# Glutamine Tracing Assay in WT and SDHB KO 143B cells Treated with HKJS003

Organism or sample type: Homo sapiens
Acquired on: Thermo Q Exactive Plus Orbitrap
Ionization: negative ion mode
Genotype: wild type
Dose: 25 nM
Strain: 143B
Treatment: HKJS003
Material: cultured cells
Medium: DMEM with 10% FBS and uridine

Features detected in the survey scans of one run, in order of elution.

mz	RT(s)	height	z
90.922	816	5.3e4	-
151.039	817	8.3e4	-
240.100	817	7.5e4	-
120.971	817	6.0e4	-
130.058	817	5.7e4	-
223.083	817	5.3e4	-
169.086	819	8.1e4	-
142.050	819	8.0e4	-
149.060	819	5.3e4	-
158.943	820	7.8e4	-
162.893	820	7.6e4	-
154.959	820	5.2e4	-
143.045	822	6.8e4	-
136.949	822	5.9e4	-
112.998	822	5.6e4	-
105.037	823	8.0e4	-
164.071	823	7.0e4	-
164.115	823	6.3e4	-
194.939	823	6.1e4	-
196.910	823	5.6e4	-
133.065	825	6.7e4	-
186.157	825	6.3e4	-
140.071	825	6.0e4	-
195.033	825	5.9e4	-
130.058	827	5.5e4	-
188.082	827	5.3e4	-
182.964	830	6.9e4	-
133.991	832	5.2e4	-
172.105	833	5.3e4	-
141.055	833	5.3e4	-
127.039	835	6.5e4	-
200.173	835	5.8e4	-
169.123	836	5.4e4	-
174.946	836	5.2e4	-
176.941	836	5.1e4	-
161.913	838	6.3e4	-
96.959	839	6.1e4	-
99.027	839	5.1e4	-
112.003	840	8.2e4	-
151.070	840	7.6e4	-
216.052	840	7.4e4	-
120.971	840	7.2e4	-
88.003	840	7.1e4	-
165.066	840	6.3e4	-
141.020	840	6.0e4	-
140.071	840	5.6e4	-
245.116	840	5.2e4	-
129.038	842	5.6e4	-
155.071	843	8.9e4	-
188.046	843	8.3e4	-
136.949	843	5.6e4	-
139.014	845	9.6e4	-
209.068	845	9.5e4	-
93.045	845	9.1e4	-
186.042	845	9.1e4	-
95.060	845	8.8e4	-
190.081	845	8.6e4	-
156.041	845	8.0e4	-
92.013	845	7.2e4	-
188.082	845	6.8e4	-
123.067	845	6.6e4	-
102.018	845	6.5e4	-
192.089	845	6.5e4	-
204.052	845	6.4e4	-
145.040	845	6.3e4	-
192.041	845	6.1e4	-
214.109	845	6.1e4	-
122.043	845	5.8e4	-
131.061	845	5.7e4	-
112.998	845	5.6e4	-
161.913	845	5.3e4	-
223.083	845	5.1e4	-
119.043	846	9.3e4	-
181.051	846	8.7e4	-
71.013	846	8.4e4	-
201.041	846	7.5e4	-
134.054	846	7.2e4	-
207.052	846	6.7e4	-
175.025	846	5.9e4	-
141.055	848	5.3e4	-
136.039	849	7.1e4	-
80.010	849	6.5e4	-
194.939	851	5.5e4	-
106.043	852	6.3e4	-
93.000	852	6.3e4	-
105.037	852	6.2e4	-
148.070	852	5.2e4	-
139.061	854	6.9e4	-
152.082	854	6.3e4	-
130.058	854	6.2e4	-
204.077	854	5.9e4	-
195.067	854	5.8e4	-
199.098	855	7.4e4	-
145.040	855	5.2e4	-
216.853	856	7.1e4	-
111.008	856	5.4e4	-
132.031	859	9.0e4	-
143.045	859	7.7e4	-
209.068	859	7.5e4	-
142.061	859	5.2e4	-
